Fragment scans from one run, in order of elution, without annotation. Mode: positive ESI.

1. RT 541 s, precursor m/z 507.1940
427.1262;0.561
451.1057;0.033
461.2045;0.034
472.2088;0.108
488.2702;0.030
489.3141;0.189
490.1453;1.000
498.5414;0.035
507.1960;0.078

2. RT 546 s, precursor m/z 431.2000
119.0094;0.492
120.0136;0.219
132.9637;0.112
279.0488;0.140
280.0688;0.206
281.0560;0.265
319.0319;0.279
320.0851;0.576
320.8634;0.128
413.1435;1.000

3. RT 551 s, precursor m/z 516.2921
102.1268;1.000
119.0841;0.524
165.8292;0.259
202.2462;0.319
352.0881;0.263
404.2041;0.502
408.1786;0.265
458.5029;0.323
485.2188;0.262
499.0664;0.521

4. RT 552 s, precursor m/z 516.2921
429.2591;0.112
459.3312;0.058
460.3271;0.226
470.1281;0.086
473.1608;0.071
481.1543;0.204
486.2299;0.064
498.2575;0.513
499.1370;1.000
507.4013;0.098

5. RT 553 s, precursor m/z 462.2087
253.1203;0.031
416.2401;0.031
418.2727;0.032
427.1624;0.111
431.2074;0.065
444.1687;0.286
445.1601;1.000
453.8179;0.040

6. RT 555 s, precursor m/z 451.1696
161.1314;0.023
179.1422;0.029
210.1840;0.328
225.1470;0.060
227.2105;0.201
242.1735;0.024
243.1576;0.077
331.1286;0.051
395.0975;0.034
451.1705;1.000

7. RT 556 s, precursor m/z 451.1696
210.1508;0.057
225.1052;0.146
227.1574;0.045
242.1525;1.000
387.1366;0.092
395.0892;0.255
432.2444;0.035
433.2165;0.313
434.2670;0.220
451.1738;0.277

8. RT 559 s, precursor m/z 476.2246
119.0482;0.091
135.0043;0.051
339.1136;0.033
382.1413;0.089
399.1553;0.107
420.2511;0.089
441.1718;0.062
458.3516;0.108
459.1857;1.000
459.7860;0.037

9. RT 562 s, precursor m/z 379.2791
233.0993;0.035
265.1548;1.000
303.2306;0.117
309.1609;0.572
333.2186;0.148
343.1633;0.055
349.2488;0.095
351.1487;0.034
361.1789;0.259
362.1815;0.119

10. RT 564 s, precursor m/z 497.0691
389.0599;0.204
437.1707;0.202
441.1759;0.212
451.1705;0.161
453.1751;0.087
461.1724;0.121
478.2885;0.182
479.2182;1.000
480.2040;0.255
488.5406;0.087

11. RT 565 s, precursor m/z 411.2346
133.0160;1.000
210.1385;0.271
237.0710;0.214
243.0466;0.831
261.1056;0.217
293.1432;0.250
317.0843;0.550
355.1489;0.272
393.1946;0.456
394.2198;0.192

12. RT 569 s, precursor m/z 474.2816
119.0612;0.115
132.9404;0.143
279.0591;0.122
397.1651;0.132
415.1695;0.173
418.1679;0.133
428.1746;0.241
439.1656;0.361
456.2157;0.900
457.1709;1.000

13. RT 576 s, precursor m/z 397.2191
132.9836;0.241
173.0089;0.329
185.0546;0.461
195.0337;0.353
265.1087;0.911
269.1484;0.165
341.1998;0.167
369.1859;0.443
379.1724;1.000
380.1750;0.174

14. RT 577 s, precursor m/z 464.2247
213.0681;0.149
247.0397;0.062
297.0912;0.455
353.0820;1.000
408.2191;0.072
428.4052;0.065
429.2357;0.161
436.0282;0.085
446.2187;0.500
447.1883;0.653

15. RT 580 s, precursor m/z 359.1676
257.0486;0.057
285.0630;0.354
296.0735;0.097
297.1216;0.614
313.0770;0.258
315.1381;0.415
323.1189;0.073
327.0402;0.059
341.1216;1.000
342.1303;0.109

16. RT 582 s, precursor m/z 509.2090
119.0844;0.111
133.0638;0.095
184.0724;0.082
283.0849;0.052
409.1474;0.089
424.1670;1.000
431.1901;0.089
453.1704;0.433
491.2141;0.099
509.2108;0.786

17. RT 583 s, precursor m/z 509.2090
381.1196;0.305
424.1455;0.209
453.1734;0.365
463.2492;0.102
473.3180;0.078
474.2203;0.187
481.3336;0.138
490.5339;0.128
491.2439;0.769
492.1790;1.000

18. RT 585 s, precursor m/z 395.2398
101.0590;0.048
133.0638;0.101
175.1106;0.046
201.0744;0.057
203.1054;0.044
211.1285;0.073
221.1156;0.386
321.2018;0.048
339.1781;0.043
395.2404;1.000

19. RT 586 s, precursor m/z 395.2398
221.0610;0.326
235.1017;0.085
245.0524;0.095
277.1166;0.160
281.1762;0.087
321.2115;0.117
339.1726;0.207
349.2153;0.198
377.1876;1.000
378.2336;0.123

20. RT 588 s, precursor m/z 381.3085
311.1723;0.075
328.2256;0.142
329.2227;0.084
335.1682;0.131
345.1694;0.089
346.2314;0.589
347.1855;0.073
353.0592;0.074
363.1901;1.000
364.2368;0.916

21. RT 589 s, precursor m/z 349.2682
197.0538;0.042
235.1010;0.243
279.1252;1.000
303.1624;0.118
305.1506;0.082
307.0493;0.031
317.0667;0.235
321.1011;0.064
331.1400;0.224

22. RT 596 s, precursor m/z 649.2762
512.1834;0.411
514.2438;0.285
530.1731;0.578
532.2546;0.170
558.1570;1.000
576.1487;0.888
588.3049;0.150
614.2584;0.479
631.3324;0.505
632.3097;0.703

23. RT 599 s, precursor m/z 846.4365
415.2644;1.000
432.2422;0.761
585.5331;0.069
595.2291;0.066
647.5339;0.134
661.7847;0.262
793.4614;0.079
828.5643;0.190
829.4626;0.095
837.5845;0.142

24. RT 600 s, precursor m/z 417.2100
119.0847;1.000
120.0880;0.643
121.0913;0.172

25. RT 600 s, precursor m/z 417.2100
119.0395;1.000
120.0549;0.682
121.0396;0.177
126.9932;0.077
133.0237;0.051
279.0663;0.066
295.1005;0.059
296.0853;0.188
297.0752;0.240
399.1902;0.053

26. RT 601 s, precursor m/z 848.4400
433.3087;0.180
649.5760;0.649
663.6378;0.637
715.2837;0.181
747.3964;0.342
785.4556;0.266
813.2781;0.713
830.4283;1.000
831.2605;0.813
835.1856;0.183

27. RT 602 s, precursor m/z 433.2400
119.0412;0.073
135.0263;0.186
136.0495;0.119
298.1511;0.082
299.1057;0.154
320.9072;0.189
322.9494;0.150
387.1558;0.076
415.1835;0.531
416.1825;1.000

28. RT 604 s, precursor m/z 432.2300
119.0473;0.225
120.0147;0.197
135.0228;0.803
136.0269;0.357
279.1114;0.062
280.1290;0.136
297.1875;0.277
298.0855;0.436
414.1477;0.311
415.1777;1.000

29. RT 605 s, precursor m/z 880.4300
450.2303;0.237
665.2753;1.000
793.5538;0.110
820.5549;0.094
827.4654;0.072
834.3459;0.099
845.2928;0.303
862.4672;0.288
863.3720;0.215
880.4225;0.336

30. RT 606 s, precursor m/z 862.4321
651.5488;0.144
677.5555;0.627
695.2791;0.208
761.4335;0.126
802.4479;0.103
819.3463;0.105
826.4135;0.134
827.4500;0.871
844.3740;1.000
845.2327;0.605

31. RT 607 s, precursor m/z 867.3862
437.1744;1.000
453.1693;0.498
585.5432;0.172
607.5660;0.167
682.4045;0.087
755.2439;0.046
823.6998;0.066
831.6290;0.051
849.3618;0.239
850.3434;0.152

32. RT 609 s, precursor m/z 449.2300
297.1308;0.031
298.0609;0.044
393.0521;0.168
414.1839;0.040
431.3034;0.161
432.1635;1.000

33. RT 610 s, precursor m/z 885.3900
282.9727;0.115
453.1705;0.641
454.1755;1.000
455.1548;0.684
603.6079;0.057
625.5674;0.292
734.3112;0.033
850.4356;0.034
867.3921;0.095
868.3372;0.047

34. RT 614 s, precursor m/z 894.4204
283.0850;0.125
612.6506;0.293
634.5370;0.220
652.5453;0.126
834.6243;0.134
841.2903;0.176
850.1804;0.153
859.3968;0.691
876.3811;0.744
877.4084;1.000

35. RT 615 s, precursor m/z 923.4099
493.1379;0.134
649.5436;0.099
663.4978;0.371
773.3442;0.127
879.5005;0.091
887.4701;0.091
888.3927;0.121
905.4692;0.349
906.4094;0.134
923.4049;1.000

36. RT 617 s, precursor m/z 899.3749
453.1323;0.158
469.2182;0.163
639.4713;0.572
714.5517;0.115
841.1146;0.105
852.3228;0.132
853.2836;0.122
864.3585;0.215
881.3824;1.000
882.3366;0.502

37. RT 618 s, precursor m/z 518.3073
104.1062;0.145
113.0587;0.280
119.0849;0.174
133.0642;0.192
133.0845;0.137
156.9944;0.315
184.0721;0.379
234.9958;0.159
406.9786;0.152
501.0197;1.000

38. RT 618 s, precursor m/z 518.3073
442.1774;0.042
462.2155;0.050
465.1935;0.041
472.1893;0.070
483.2831;0.416
488.2949;0.040
500.3879;0.418
501.1375;1.000
502.0630;0.053
509.8454;0.039

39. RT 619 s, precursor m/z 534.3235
271.0280;0.045
478.1421;0.047
499.2438;0.123
516.3087;0.150
517.2673;1.000
517.9133;0.035

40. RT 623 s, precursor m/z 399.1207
119.0561;0.375
187.0624;0.131
212.9795;0.166
249.0768;0.246
285.1011;0.199
297.1213;0.279
299.1121;0.264
329.1100;0.173
353.1931;0.117
381.1880;1.000

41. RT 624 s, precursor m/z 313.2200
148.9986;0.353
182.9604;0.159
184.0027;0.175
225.1239;0.118
239.0243;0.371
240.0516;0.854
267.1212;0.167
277.1175;0.107
295.1208;1.000
296.1102;0.315

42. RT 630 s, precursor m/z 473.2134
119.0373;1.000
337.0996;0.067
353.0653;0.053
413.1739;0.043
417.1672;0.051
427.1585;0.141
455.1605;0.711
456.1300;0.147

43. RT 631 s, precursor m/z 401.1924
119.0320;1.000
133.0284;0.097
265.0993;0.155
301.0927;0.133
331.2036;0.221
347.1919;0.091
355.1554;0.112
365.2176;0.697
383.1903;0.795
384.2147;0.106

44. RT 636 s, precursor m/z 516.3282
137.9459;0.170
382.1791;0.158
415.3015;0.316
416.1778;0.102
460.2406;0.079
470.2144;0.119
481.3491;0.261
486.1861;0.153
498.2558;0.632
499.2574;1.000

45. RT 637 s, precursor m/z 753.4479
233.0677;0.281
279.2089;0.182
293.1507;0.190
339.1812;1.000
437.2548;0.087
693.4813;0.758
709.4109;0.146
723.1736;0.098
735.3175;0.433
736.4364;0.981

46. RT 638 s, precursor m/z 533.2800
119.0847;1.000
120.0880;0.525
121.0917;0.071
133.0638;0.101
134.0668;0.055

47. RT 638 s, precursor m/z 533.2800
119.0439;0.490
133.0327;0.423
235.1182;0.556
236.1110;0.731
307.0965;0.475
308.1109;0.707
398.2045;0.627
399.1910;0.430
412.2006;1.000
413.1805;0.942

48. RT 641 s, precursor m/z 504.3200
413.2266;0.031
415.1927;0.178
419.2027;0.063
430.1704;0.062
458.2353;0.033
459.3404;0.074
469.2209;0.301
486.2731;0.148
487.2531;1.000

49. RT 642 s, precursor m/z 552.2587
119.9683;0.157
137.9834;0.492
415.2387;0.100
479.2757;0.043
516.2458;0.127
517.3518;0.048
534.2397;1.000
535.2491;0.163
543.5109;0.190

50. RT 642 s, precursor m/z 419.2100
119.0518;0.791
120.0475;1.000
121.0445;0.474
283.1778;0.192
297.0991;0.157
298.1012;0.287
299.1477;0.195
363.1616;0.254
401.1561;0.444
402.2687;0.132

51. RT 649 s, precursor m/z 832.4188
633.5848;0.337
647.6537;0.956
741.3782;0.178
745.4706;0.563
776.1852;0.208
779.4620;0.187
797.3706;0.560
802.0743;0.482
814.4708;1.000
815.5292;0.766

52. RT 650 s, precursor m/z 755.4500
233.1846;0.129
341.2083;0.169
695.4315;0.210
696.4700;0.160
711.3707;0.149
719.3638;0.152
720.4425;0.266
725.1274;0.193
737.3551;1.000
738.3776;0.941

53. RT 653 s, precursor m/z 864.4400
653.6680;0.551
679.5270;0.525
763.5426;0.057
788.4105;0.061
818.4027;0.076
829.4900;0.145
845.8752;0.083
846.6339;0.485
847.5970;1.000
864.4511;0.341

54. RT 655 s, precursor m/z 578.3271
209.0544;0.031
265.1949;0.048
393.1909;0.058
543.2823;1.000
543.9462;0.041
561.3239;0.170

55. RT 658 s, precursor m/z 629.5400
271.1721;0.090
289.2426;0.080
341.2739;1.000
342.2703;0.792
343.2896;0.318
345.3044;0.327
586.7903;0.953
609.5001;0.175
611.4243;0.080
612.2238;0.176

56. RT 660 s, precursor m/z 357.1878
126.0583;0.138
184.0772;0.895
195.0632;0.848
213.0635;1.000
223.0518;0.201
238.0777;0.186
241.0667;0.089
266.0827;0.875
284.0974;0.129
339.1845;0.260

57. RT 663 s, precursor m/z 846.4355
295.1485;0.089
415.1632;1.000
432.2932;0.592
453.2203;0.060
661.7233;0.141
732.1454;0.067
790.5784;0.082
811.4166;0.115
828.3267;0.120
829.2220;0.095

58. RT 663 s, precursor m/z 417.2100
119.0502;1.000
120.0350;0.728
121.0332;0.202
126.9617;0.070
132.9784;0.048
278.0595;0.050
279.0576;0.078
295.0668;0.048
296.0752;0.161
297.0647;0.278

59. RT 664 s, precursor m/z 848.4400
221.9813;0.250
416.2199;0.315
417.1754;0.274
434.2002;0.265
649.6072;0.562
663.6213;0.315
747.5140;1.000
813.4985;0.414
830.4644;0.303
831.3802;0.300

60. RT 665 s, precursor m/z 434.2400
209.1076;0.051
210.1378;0.053
300.0611;0.044
323.1005;0.211
359.1440;0.043
379.2101;0.044
399.2390;0.042
403.1046;0.256
416.2135;0.229
417.1867;1.000

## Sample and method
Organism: Homo sapiens
MS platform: LTQ Orbitrap Velos
Preparation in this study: Lipids extracted from infected cells; LC-MS on LTQ Orbitrap Velos in positive ionization mode.
Treatment: icSARS-CoV infection
Dose: MOI 5
Method: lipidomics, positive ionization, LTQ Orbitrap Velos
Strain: 2B4
Time: 60 h post-infection
Material: cells
Dataset: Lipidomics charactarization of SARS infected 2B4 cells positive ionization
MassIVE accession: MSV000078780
